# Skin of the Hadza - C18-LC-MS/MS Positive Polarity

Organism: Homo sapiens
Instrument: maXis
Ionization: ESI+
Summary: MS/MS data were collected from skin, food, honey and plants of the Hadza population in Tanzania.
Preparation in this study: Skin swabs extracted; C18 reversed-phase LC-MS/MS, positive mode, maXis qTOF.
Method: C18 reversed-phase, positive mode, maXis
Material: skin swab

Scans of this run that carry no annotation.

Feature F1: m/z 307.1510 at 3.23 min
139.083 : 44.1, 143.129 : 39.7, 151.039 : 51.5, 155.038 : 39.7, 167.105 : 40.4, 196.040 : 61.0, 213.124 : 44.1, 216.059 : 49.3, 219.018 : 53.7, 220.085 : 41.2, 223.201 : 45.6, 229.100 : 53.7, 238.078 : 66.9, 255.082 : 38.2, 297.167 : 43.4, 305.156 : 53.7, 305.255 : 44.8, 307.154 : 100.0

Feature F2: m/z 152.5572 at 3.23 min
107.082 : 100.0, 126.004 : 16.3

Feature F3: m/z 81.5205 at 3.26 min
75.007 : 42.1, 79.016 : 100.0

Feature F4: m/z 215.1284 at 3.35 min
107.085 : 62.6, 109.063 : 52.7, 114.028 : 69.2, 121.024 : 43.9, 127.107 : 38.5, 131.924 : 36.3, 150.059 : 60.4, 156.108 : 39.6, 165.043 : 67.0, 173.106 : 37.4, 180.133 : 69.2, 181.026 : 56.1, 181.125 : 47.2, 183.970 : 100.0, 196.135 : 67.0, 198.151 : 84.6, 199.089 : 39.6, 215.125 : 85.7

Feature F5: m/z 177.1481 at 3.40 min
101.096 : 100.0, 109.106 : 46.6, 113.100 : 73.7, 141.053 : 39.0, 144.067 : 44.1, 147.988 : 43.2, 155.056 : 52.5, 157.075 : 54.2, 158.021 : 46.6, 158.056 : 42.4, 158.957 : 30.5, 159.102 : 50.8, 159.140 : 44.1, 160.107 : 49.1, 167.067 : 56.8

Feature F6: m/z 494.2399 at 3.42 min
151.041 : 100.0, 169.055 : 33.8, 185.078 : 45.5, 205.057 : 37.9, 219.965 : 33.8, 229.149 : 29.8, 236.084 : 31.8, 242.082 : 31.3, 251.107 : 36.9, 251.161 : 30.3, 263.128 : 37.4, 279.136 : 64.2, 297.146 : 65.7, 306.063 : 36.4, 315.159 : 68.2, 392.242 : 37.9, 410.137 : 33.8, 492.300 : 36.9

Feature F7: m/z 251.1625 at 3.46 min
117.998 : 7.8, 151.113 : 8.2, 157.050 : 7.0, 176.040 : 10.6, 185.001 : 7.0, 192.177 : 10.2, 194.124 : 8.6, 198.122 : 7.6, 199.156 : 9.2, 206.098 : 7.6, 211.092 : 9.8, 227.953 : 7.0, 229.113 : 9.2, 235.165 : 9.2, 237.142 : 7.4, 238.089 : 8.0, 241.056 : 8.3, 251.163 : 100.0

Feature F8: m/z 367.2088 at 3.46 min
151.040 : 20.5, 181.090 : 21.8, 194.119 : 18.3, 195.098 : 17.9, 210.145 : 18.6, 211.135 : 22.1, 247.175 : 17.0, 248.173 : 22.4, 251.122 : 64.4, 265.187 : 17.6, 268.079 : 17.0, 299.135 : 17.0, 315.173 : 20.5, 345.076 : 18.3, 347.194 : 19.9, 365.073 : 18.9, 365.211 : 45.5, 367.211 : 100.0

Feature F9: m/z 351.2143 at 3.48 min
93.069 : 9.0, 135.085 : 9.8, 161.055 : 10.0, 161.078 : 10.4, 210.976 : 9.3, 235.097 : 8.8, 256.103 : 10.2, 261.123 : 8.6, 275.919 : 11.9, 311.864 : 10.7, 314.196 : 11.1, 331.118 : 9.5, 335.897 : 9.2, 337.079 : 10.5, 341.734 : 8.8, 349.160 : 13.8, 349.203 : 14.7, 351.214 : 100.0

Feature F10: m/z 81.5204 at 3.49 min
79.018 : 98.5, 81.523 : 100.0

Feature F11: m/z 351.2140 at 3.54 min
105.072 : 13.3, 121.992 : 11.1, 145.103 : 10.4, 163.120 : 10.9, 227.203 : 11.1, 235.143 : 10.1, 236.059 : 9.5, 249.075 : 9.1, 251.103 : 10.4, 251.718 : 11.1, 269.111 : 9.5, 277.168 : 9.6, 293.100 : 10.4, 308.254 : 9.6, 333.225 : 11.2, 349.164 : 10.8, 349.193 : 11.6, 351.214 : 100.0

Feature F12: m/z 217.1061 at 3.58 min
95.086 : 69.3, 97.003 : 100.0, 99.045 : 70.7, 122.023 : 72.0, 123.115 : 57.3, 158.084 : 60.0, 162.002 : 61.4, 167.090 : 45.3, 172.095 : 72.0, 174.125 : 53.3, 178.066 : 81.4, 186.060 : 61.4, 195.053 : 56.0, 198.153 : 68.0, 199.072 : 44.0, 199.134 : 62.7, 204.078 : 50.7, 205.050 : 52.0

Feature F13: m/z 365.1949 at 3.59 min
151.108 : 57.1, 157.103 : 85.7, 167.075 : 100.0, 179.950 : 53.1, 210.105 : 63.3, 215.053 : 55.1, 217.064 : 53.1, 235.129 : 58.2, 256.947 : 62.3, 264.155 : 53.1, 291.721 : 57.1, 313.179 : 56.1, 332.670 : 56.1, 347.107 : 82.7, 347.181 : 54.1, 347.318 : 55.1, 363.198 : 81.6, 365.193 : 61.2

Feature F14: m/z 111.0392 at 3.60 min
88.024 : 100.0, 97.025 : 31.5, 98.016 : 59.5, 98.997 : 15.3, 99.014 : 65.8, 106.038 : 45.0, 109.033 : 43.2

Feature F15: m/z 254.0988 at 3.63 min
97.992 : 59.0, 107.085 : 43.4, 117.071 : 43.4, 118.065 : 50.8, 133.086 : 46.7, 156.067 : 50.0, 172.097 : 45.9, 181.052 : 43.4, 184.106 : 44.3, 184.968 : 63.9, 193.125 : 45.9, 209.137 : 50.0, 220.087 : 55.8, 234.111 : 51.7, 238.144 : 44.3, 239.200 : 48.4, 244.170 : 45.1, 254.096 : 100.0

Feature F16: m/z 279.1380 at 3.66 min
109.025 : 75.0, 117.067 : 83.3, 122.065 : 73.6, 131.052 : 72.2, 135.056 : 73.6, 143.107 : 84.7, 149.024 : 75.0, 158.111 : 100.0, 164.063 : 72.2, 169.063 : 84.7, 178.121 : 81.9, 180.144 : 77.8, 183.005 : 72.2, 191.083 : 84.7, 209.057 : 72.2, 228.111 : 77.8, 241.055 : 72.2, 270.106 : 75.0

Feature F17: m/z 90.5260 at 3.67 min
79.017 : 47.0, 81.526 : 25.5, 87.001 : 33.0, 88.023 : 100.0, 90.526 : 29.0

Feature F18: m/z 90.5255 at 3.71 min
79.019 : 52.9, 88.023 : 100.0, 88.048 : 13.5

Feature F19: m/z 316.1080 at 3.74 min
107.048 : 48.6, 154.100 : 21.9, 158.995 : 22.9, 169.067 : 20.9, 175.961 : 25.0, 182.995 : 21.6, 211.073 : 36.0, 236.063 : 20.2, 259.100 : 19.2, 260.099 : 24.0, 265.099 : 21.9, 271.109 : 20.2, 273.057 : 21.6, 296.131 : 21.9, 297.158 : 25.3, 299.081 : 19.9, 313.052 : 20.5, 316.110 : 100.0

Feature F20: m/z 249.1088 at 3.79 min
116.980 : 17.6, 133.062 : 18.3, 158.999 : 20.9, 159.069 : 17.9, 172.094 : 20.5, 179.064 : 25.3, 183.042 : 17.6, 191.022 : 17.6, 199.130 : 20.9, 211.041 : 27.1, 212.138 : 17.6, 216.065 : 17.6, 228.108 : 18.7, 232.131 : 23.8, 238.069 : 21.6, 240.098 : 24.9, 243.009 : 19.4, 249.108 : 100.0

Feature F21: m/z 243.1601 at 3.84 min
94.077 : 82.4, 99.053 : 71.6, 109.102 : 97.3, 133.103 : 60.8, 143.110 : 63.5, 149.031 : 67.6, 166.064 : 82.4, 177.979 : 82.4, 186.229 : 74.3, 191.141 : 64.8, 206.019 : 98.6, 212.090 : 89.2, 222.105 : 89.2, 225.142 : 83.8, 226.150 : 100.0, 230.011 : 68.9, 231.113 : 72.9, 235.083 : 62.2

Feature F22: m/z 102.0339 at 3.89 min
79.018 : 57.6, 81.082 : 6.7, 84.960 : 14.7, 88.022 : 100.0, 88.918 : 3.0, 89.105 : 3.8, 97.028 : 9.9, 100.032 : 8.3

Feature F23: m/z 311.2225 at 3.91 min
93.074 : 85.7, 98.091 : 65.3, 111.082 : 58.2, 125.095 : 66.3, 127.116 : 68.4, 163.095 : 61.2, 170.124 : 55.1, 175.042 : 56.1, 185.965 : 66.3, 193.159 : 100.0, 208.090 : 56.1, 208.142 : 68.4, 224.127 : 59.2, 244.227 : 63.3, 255.140 : 68.4, 272.154 : 71.4, 295.199 : 89.8, 311.221 : 60.2

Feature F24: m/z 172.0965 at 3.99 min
88.013 : 43.9, 100.007 : 30.9, 111.059 : 55.3, 114.093 : 100.0, 130.094 : 26.8, 131.931 : 37.4, 132.004 : 45.5, 134.941 : 48.8, 148.015 : 36.6, 150.016 : 72.4, 150.042 : 33.3, 152.070 : 36.6, 153.126 : 47.1, 155.098 : 40.6, 155.116 : 41.5, 161.992 : 48.0, 170.074 : 65.9, 172.095 : 80.5

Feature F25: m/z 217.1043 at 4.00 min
101.055 : 6.3, 105.029 : 13.8, 112.086 : 23.2, 135.116 : 37.0, 153.130 : 20.1, 155.111 : 10.2, 175.118 : 21.3, 182.119 : 11.8, 185.093 : 7.9, 189.017 : 13.0, 193.007 : 11.4, 194.945 : 33.5, 195.963 : 16.9, 199.075 : 24.0, 199.131 : 18.5, 199.149 : 18.5, 211.997 : 18.5, 217.104 : 100.0

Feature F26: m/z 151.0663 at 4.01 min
89.060 : 70.7, 108.963 : 82.8, 109.100 : 100.0, 110.011 : 55.2, 111.140 : 67.2, 117.007 : 87.9, 123.075 : 86.2, 132.001 : 74.1, 139.915 : 50.0, 145.096 : 65.5, 149.072 : 100.0

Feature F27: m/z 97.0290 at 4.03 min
78.951 : 81.8, 90.526 : 100.0, 92.281 : 36.4

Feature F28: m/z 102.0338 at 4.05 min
79.017 : 68.5, 84.958 : 21.8, 86.008 : 6.1, 87.020 : 8.6, 88.023 : 100.0, 91.032 : 36.0, 97.031 : 29.4, 97.092 : 10.7, 98.072 : 5.6, 100.078 : 13.7, 100.094 : 4.6

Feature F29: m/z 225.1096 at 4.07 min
101.949 : 33.2, 131.002 : 29.9, 133.003 : 29.4, 137.095 : 21.8, 139.123 : 21.8, 141.959 : 26.5, 142.981 : 23.7, 151.110 : 25.1, 153.089 : 24.2, 162.005 : 22.3, 164.028 : 24.2, 165.132 : 21.8, 174.095 : 26.1, 178.980 : 27.0, 183.111 : 23.2, 202.099 : 22.3, 207.134 : 36.0, 225.109 : 100.0

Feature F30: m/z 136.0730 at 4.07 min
93.067 : 24.6, 94.067 : 28.0, 112.028 : 28.0, 112.087 : 8.7, 123.018 : 31.9, 136.074 : 100.0

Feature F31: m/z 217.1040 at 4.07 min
105.037 : 18.4, 111.115 : 16.0, 140.994 : 18.8, 158.081 : 22.7, 164.976 : 16.4, 173.121 : 16.8, 175.099 : 18.0, 194.949 : 12.5, 195.053 : 18.4, 196.084 : 20.3, 198.044 : 13.7, 198.181 : 13.3, 201.111 : 14.1, 204.071 : 15.2, 207.800 : 17.6, 212.124 : 26.6, 215.053 : 19.5, 217.105 : 100.0

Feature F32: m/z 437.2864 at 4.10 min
133.065 : 12.9, 162.133 : 17.8, 181.111 : 11.3, 193.139 : 11.5, 212.083 : 11.7, 227.112 : 12.0, 235.094 : 12.6, 237.144 : 15.8, 244.111 : 12.9, 248.984 : 12.2, 296.777 : 14.9, 328.183 : 11.7, 376.213 : 14.0, 393.084 : 11.3, 393.226 : 10.8, 435.237 : 30.5, 435.279 : 15.1, 437.283 : 100.0

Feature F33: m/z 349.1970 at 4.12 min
97.105 : 24.3, 136.930 : 22.9, 149.098 : 30.5, 150.090 : 28.6, 159.100 : 23.3, 203.041 : 26.2, 218.048 : 22.9, 228.211 : 26.7, 235.055 : 24.3, 245.141 : 36.2, 269.115 : 22.9, 273.020 : 23.3, 286.177 : 24.3, 291.153 : 23.8, 305.163 : 34.3, 309.186 : 26.2, 317.078 : 22.9, 349.199 : 100.0

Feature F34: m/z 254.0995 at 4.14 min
117.052 : 48.7, 125.091 : 48.7, 133.102 : 40.2, 149.100 : 59.0, 163.069 : 37.6, 169.079 : 64.1, 172.097 : 100.0, 173.100 : 38.5, 173.155 : 44.5, 183.085 : 41.0, 197.127 : 65.0, 226.119 : 40.2, 234.122 : 97.5, 234.951 : 39.3, 237.141 : 50.4, 239.145 : 36.8, 244.095 : 36.8, 252.242 : 43.6

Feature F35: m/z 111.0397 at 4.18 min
87.005 : 61.0, 88.022 : 63.6, 96.009 : 64.4, 97.031 : 100.0, 99.013 : 44.9, 99.883 : 28.0, 99.949 : 18.6, 100.016 : 50.8

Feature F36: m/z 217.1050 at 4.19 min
97.998 : 14.8, 114.094 : 18.1, 117.056 : 17.7, 141.135 : 19.1, 144.063 : 16.2, 147.981 : 14.1, 165.140 : 15.2, 171.144 : 19.9, 172.024 : 15.2, 174.161 : 20.2, 174.936 : 22.4, 176.050 : 17.3, 186.094 : 24.5, 194.074 : 15.5, 194.942 : 17.3, 199.108 : 12.6, 207.118 : 19.5, 217.103 : 100.0

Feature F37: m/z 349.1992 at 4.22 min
99.080 : 28.9, 113.066 : 29.3, 139.053 : 24.4, 148.989 : 23.1, 151.098 : 26.7, 194.133 : 25.3, 209.869 : 26.7, 212.139 : 24.9, 223.107 : 25.3, 229.071 : 26.7, 243.144 : 25.8, 263.074 : 23.6, 266.149 : 23.6, 298.126 : 26.7, 304.115 : 25.3, 308.709 : 29.8, 347.262 : 30.2, 349.204 : 100.0

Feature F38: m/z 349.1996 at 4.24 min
95.084 : 24.5, 110.103 : 21.7, 115.095 : 26.1, 147.076 : 37.7, 164.079 : 28.5, 167.155 : 34.5, 185.121 : 22.5, 191.106 : 24.1, 192.105 : 23.7, 213.140 : 22.1, 241.059 : 24.1, 241.096 : 27.3, 268.090 : 25.3, 277.216 : 28.9, 286.054 : 22.5, 293.169 : 22.1, 331.160 : 24.9, 349.196 : 100.0

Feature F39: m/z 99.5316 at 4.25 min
77.997 : 90.0, 79.015 : 61.4, 80.939 : 65.7, 87.007 : 97.2, 88.024 : 82.9, 88.918 : 22.9, 97.028 : 100.0

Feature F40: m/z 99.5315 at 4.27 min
79.017 : 90.1, 81.958 : 45.1, 87.005 : 70.4, 90.007 : 94.4, 97.027 : 100.0

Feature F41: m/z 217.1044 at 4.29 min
93.071 : 25.6, 99.080 : 51.2, 115.979 : 18.4, 158.161 : 18.4, 162.010 : 30.4, 164.117 : 12.6, 169.986 : 14.0, 172.095 : 14.5, 189.039 : 12.1, 194.945 : 15.5, 199.064 : 15.5, 199.131 : 21.3, 199.176 : 28.0, 203.143 : 21.7, 217.106 : 100.0

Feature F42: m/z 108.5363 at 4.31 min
77.995 : 73.5, 86.004 : 82.4, 87.108 : 22.1, 95.032 : 83.8, 97.025 : 100.0

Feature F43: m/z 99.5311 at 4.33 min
88.022 : 100.0, 96.007 : 46.8, 97.029 : 40.4

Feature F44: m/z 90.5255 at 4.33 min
79.022 : 100.0, 85.518 : 98.5, 88.021 : 91.3, 89.019 : 75.3, 90.526 : 75.3

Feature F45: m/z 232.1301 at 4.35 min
84.958 : 47.1, 145.050 : 42.2, 146.096 : 42.2, 163.051 : 51.0, 167.043 : 56.9, 170.128 : 45.1, 172.100 : 52.9, 177.165 : 41.2, 180.064 : 46.1, 182.054 : 43.1, 199.061 : 39.2, 200.114 : 64.7, 211.149 : 43.1, 213.112 : 46.1, 214.116 : 66.7, 220.067 : 65.7, 221.110 : 54.9, 229.128 : 100.0

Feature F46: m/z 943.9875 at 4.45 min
123.046 : 36.1, 281.111 : 47.1, 335.120 : 34.8, 397.162 : 33.5, 431.014 : 33.5, 443.197 : 43.2, 473.503 : 34.8, 505.308 : 37.4, 535.451 : 38.1, 580.264 : 34.2, 599.194 : 33.5, 648.075 : 34.8, 729.582 : 41.3, 732.899 : 34.2, 751.242 : 41.3, 899.468 : 35.5, 941.429 : 34.2, 943.999 : 100.0

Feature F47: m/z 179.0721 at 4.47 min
85.067 : 32.0, 85.982 : 9.6, 132.088 : 32.0, 135.119 : 36.8, 137.082 : 35.2, 142.982 : 48.8, 144.027 : 36.8, 151.076 : 32.0, 157.976 : 40.8, 160.027 : 19.2, 161.055 : 38.4, 162.010 : 36.8, 164.987 : 40.8, 169.075 : 43.2, 170.067 : 60.0, 171.071 : 38.4, 179.073 : 100.0

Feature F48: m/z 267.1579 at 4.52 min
131.005 : 37.6, 139.074 : 27.9, 159.042 : 32.7, 168.997 : 31.5, 174.056 : 27.9, 180.072 : 27.9, 186.113 : 56.3, 207.182 : 29.7, 220.056 : 37.6, 220.950 : 30.3, 225.021 : 38.2, 242.023 : 32.1, 246.094 : 26.7, 249.150 : 28.5, 249.236 : 30.3, 253.083 : 36.4, 257.094 : 29.1, 267.158 : 100.0

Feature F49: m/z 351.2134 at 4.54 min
113.079 : 30.3, 161.012 : 32.7, 173.090 : 33.3, 206.130 : 30.9, 206.979 : 28.5, 226.108 : 38.2, 249.205 : 37.6, 250.075 : 32.7, 273.031 : 37.0, 285.180 : 38.2, 290.249 : 43.6, 308.077 : 32.7, 324.116 : 30.3, 328.923 : 29.1, 330.971 : 34.5, 341.657 : 41.2, 342.683 : 38.8, 351.216 : 100.0

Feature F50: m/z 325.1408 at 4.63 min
77.035 : 22.1, 91.052 : 21.3, 98.986 : 20.6, 107.049 : 42.3, 108.049 : 22.1, 131.054 : 26.9, 133.062 : 33.6, 137.055 : 20.6, 146.042 : 22.9, 147.043 : 23.7, 192.141 : 20.6, 211.058 : 28.9, 219.099 : 23.3, 261.178 : 21.7, 264.075 : 20.9, 274.166 : 30.0, 275.111 : 25.7, 325.140 : 100.0

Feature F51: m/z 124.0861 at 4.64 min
100.986 : 11.5, 106.006 : 9.6, 124.086 : 100.0

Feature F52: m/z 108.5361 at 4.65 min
87.004 : 82.6, 95.014 : 100.0, 96.011 : 94.2, 106.031 : 58.0

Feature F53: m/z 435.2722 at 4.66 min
111.106 : 20.9, 112.091 : 19.0, 121.996 : 16.6, 127.075 : 15.6, 134.072 : 17.8, 135.079 : 16.0, 143.103 : 16.0, 183.099 : 16.3, 193.081 : 15.6, 249.147 : 19.6, 323.153 : 19.0, 373.242 : 16.0, 376.348 : 18.7, 393.187 : 17.2, 401.031 : 18.4, 417.265 : 17.8, 433.261 : 21.8, 435.274 : 100.0

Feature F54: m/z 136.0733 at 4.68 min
124.048 : 7.9, 125.984 : 16.1, 134.040 : 18.1, 136.074 : 100.0

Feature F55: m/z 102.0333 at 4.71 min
79.018 : 62.7, 84.958 : 15.6, 88.023 : 100.0, 97.028 : 27.3

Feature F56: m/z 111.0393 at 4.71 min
84.958 : 37.6, 88.024 : 41.8, 89.008 : 54.6, 91.024 : 37.6, 97.028 : 100.0, 99.015 : 4.3, 100.008 : 47.5

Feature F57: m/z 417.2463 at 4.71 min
107.084 : 10.7, 127.149 : 10.3, 211.063 : 10.7, 227.125 : 10.3, 230.146 : 10.1, 245.137 : 14.4, 250.163 : 11.8, 261.145 : 22.7, 273.116 : 11.4, 308.024 : 9.7, 313.322 : 10.1, 357.100 : 10.7, 359.219 : 10.3, 361.226 : 9.7, 381.146 : 10.1, 395.244 : 10.3, 415.303 : 12.0, 417.246 : 100.0

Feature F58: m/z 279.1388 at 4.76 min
91.056 : 23.9, 97.066 : 19.3, 113.960 : 18.9, 123.042 : 39.4, 132.062 : 31.3, 133.063 : 21.2, 145.124 : 18.2, 179.139 : 20.5, 179.995 : 22.8, 202.085 : 17.8, 213.034 : 19.3, 226.101 : 25.5, 231.082 : 20.8, 236.120 : 18.2, 237.099 : 18.9, 269.154 : 19.7, 277.129 : 20.8, 279.142 : 100.0

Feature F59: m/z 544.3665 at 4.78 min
89.058 : 10.9, 133.083 : 13.8, 149.100 : 9.6, 171.137 : 100.0, 172.143 : 21.9, 174.145 : 9.0, 195.119 : 9.0, 345.167 : 9.7, 473.996 : 9.6, 498.488 : 19.3, 498.590 : 9.6, 507.497 : 12.9, 507.996 : 18.7, 526.531 : 9.6, 527.289 : 10.2, 527.342 : 28.7, 528.342 : 13.7, 544.369 : 19.9

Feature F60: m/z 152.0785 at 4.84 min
96.029 : 44.6, 101.047 : 43.0, 111.968 : 47.1, 114.037 : 41.3, 118.048 : 52.9, 122.019 : 61.1, 125.082 : 38.8, 129.057 : 48.8, 133.063 : 43.8, 133.964 : 42.1, 134.063 : 39.7, 134.943 : 43.0, 136.071 : 32.2, 138.023 : 46.3, 139.983 : 38.8, 141.072 : 43.0, 146.029 : 40.5, 150.078 : 100.0

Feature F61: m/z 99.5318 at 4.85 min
88.020 : 95.7, 88.085 : 58.7, 97.029 : 100.0

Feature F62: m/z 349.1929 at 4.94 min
121.100 : 24.1, 134.094 : 14.6, 167.061 : 15.4, 171.135 : 14.6, 189.076 : 17.1, 204.016 : 13.2, 219.056 : 20.0, 227.208 : 13.7, 233.111 : 17.6, 247.158 : 12.9, 255.119 : 18.3, 263.079 : 13.4, 274.098 : 14.9, 307.144 : 14.6, 315.200 : 14.1, 321.204 : 14.1, 330.653 : 14.1, 349.191 : 100.0

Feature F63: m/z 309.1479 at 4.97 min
109.066 : 15.7, 109.097 : 14.0, 139.113 : 13.7, 157.072 : 18.5, 162.064 : 15.2, 172.073 : 14.0, 180.096 : 14.0, 181.127 : 16.0, 235.070 : 28.5, 255.101 : 18.2, 256.112 : 17.7, 262.215 : 14.5, 265.080 : 15.0, 280.125 : 15.5, 287.143 : 14.2, 291.185 : 14.5, 307.191 : 22.3, 309.149 : 100.0

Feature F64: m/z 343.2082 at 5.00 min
124.136 : 58.9, 127.039 : 63.0, 134.065 : 68.5, 141.081 : 100.0, 142.939 : 63.0, 155.095 : 60.3, 176.111 : 78.1, 183.175 : 75.3, 229.116 : 61.6, 229.152 : 76.7, 247.118 : 60.3, 257.179 : 75.3, 284.126 : 79.5, 296.983 : 78.1, 300.957 : 79.5, 305.114 : 61.6, 322.043 : 91.8, 326.263 : 57.5

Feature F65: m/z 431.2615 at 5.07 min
133.029 : 5.9, 133.065 : 13.6, 139.107 : 7.3, 171.142 : 6.8, 179.142 : 7.4, 182.092 : 7.4, 190.092 : 7.0, 195.139 : 6.0, 233.142 : 7.3, 297.137 : 10.2, 298.135 : 5.9, 378.040 : 6.0, 381.969 : 7.1, 403.168 : 6.8, 421.733 : 8.8, 424.141 : 8.1, 429.736 : 7.8, 431.263 : 100.0

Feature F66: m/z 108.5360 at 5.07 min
89.505 : 25.4, 97.515 : 28.7, 98.014 : 34.0, 98.511 : 100.0

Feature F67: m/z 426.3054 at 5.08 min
139.074 : 29.6, 171.136 : 100.0, 172.141 : 31.2, 175.138 : 32.3, 211.065 : 29.1, 226.125 : 36.0, 245.139 : 38.1, 249.182 : 27.5, 250.093 : 28.6, 263.054 : 28.1, 269.902 : 32.3, 275.123 : 34.9, 299.152 : 28.1, 301.057 : 27.5, 304.125 : 30.2, 313.144 : 32.8, 368.262 : 30.7, 410.270 : 27.5

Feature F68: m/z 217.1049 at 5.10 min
88.949 : 26.7, 131.032 : 41.2, 136.930 : 31.3, 151.942 : 38.9, 158.081 : 49.6, 161.075 : 42.7, 165.032 : 37.4, 167.072 : 31.3, 173.050 : 16.0, 177.104 : 35.1, 184.110 : 46.6, 186.149 : 23.7, 188.034 : 38.2, 194.953 : 38.9, 196.073 : 55.0, 198.203 : 9.9, 217.106 : 100.0

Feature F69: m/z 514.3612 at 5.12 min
155.113 : 37.2, 171.117 : 41.9, 171.140 : 100.0, 216.093 : 41.9, 243.045 : 37.2, 250.053 : 40.6, 276.048 : 42.6, 297.141 : 37.2, 317.171 : 38.5, 333.018 : 40.6, 345.778 : 45.9, 429.136 : 47.3, 441.230 : 47.3, 465.115 : 36.5, 497.271 : 45.3, 497.334 : 65.5, 498.353 : 35.8, 514.356 : 37.2

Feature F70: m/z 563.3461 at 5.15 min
195.103 : 19.6, 197.125 : 20.3, 254.147 : 21.3, 267.136 : 23.3, 327.047 : 19.6, 336.130 : 20.6, 365.285 : 22.6, 382.297 : 19.9, 392.711 : 23.0, 400.308 : 30.7, 403.253 : 19.9, 433.471 : 20.9, 444.296 : 22.3, 463.262 : 24.7, 519.306 : 20.3, 532.017 : 23.0, 543.317 : 31.8, 563.345 : 100.0

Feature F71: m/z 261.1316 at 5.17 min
108.996 : 23.2, 113.958 : 29.8, 160.992 : 27.1, 161.980 : 19.9, 162.004 : 28.7, 168.089 : 23.8, 180.017 : 35.4, 186.112 : 23.8, 190.013 : 28.7, 190.035 : 21.0, 191.012 : 26.0, 231.107 : 26.0, 241.108 : 37.0, 243.063 : 43.1, 244.100 : 20.4, 244.162 : 22.1, 258.109 : 24.3, 261.134 : 100.0

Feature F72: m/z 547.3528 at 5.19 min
143.101 : 35.6, 171.105 : 44.3, 189.116 : 31.5, 227.129 : 58.0, 245.148 : 37.5, 350.810 : 29.2, 359.242 : 54.8, 359.251 : 58.4, 369.232 : 43.4, 371.255 : 45.7, 387.238 : 92.7, 465.570 : 31.5, 511.320 : 31.1, 519.011 : 33.3, 527.001 : 31.5, 529.336 : 100.0, 531.355 : 38.8, 545.361 : 30.6

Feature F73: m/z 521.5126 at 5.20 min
127.080 : 73.3, 153.092 : 62.2, 161.068 : 65.6, 230.066 : 64.5, 232.175 : 68.9, 253.138 : 88.9, 297.121 : 72.2, 319.665 : 74.5, 335.927 : 70.0, 338.358 : 66.7, 349.237 : 64.5, 498.494 : 65.6, 498.522 : 72.2, 498.527 : 82.2, 498.607 : 68.9, 498.989 : 66.7, 505.364 : 63.3, 507.489 : 100.0

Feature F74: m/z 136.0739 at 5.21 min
103.021 : 12.1, 136.075 : 100.0
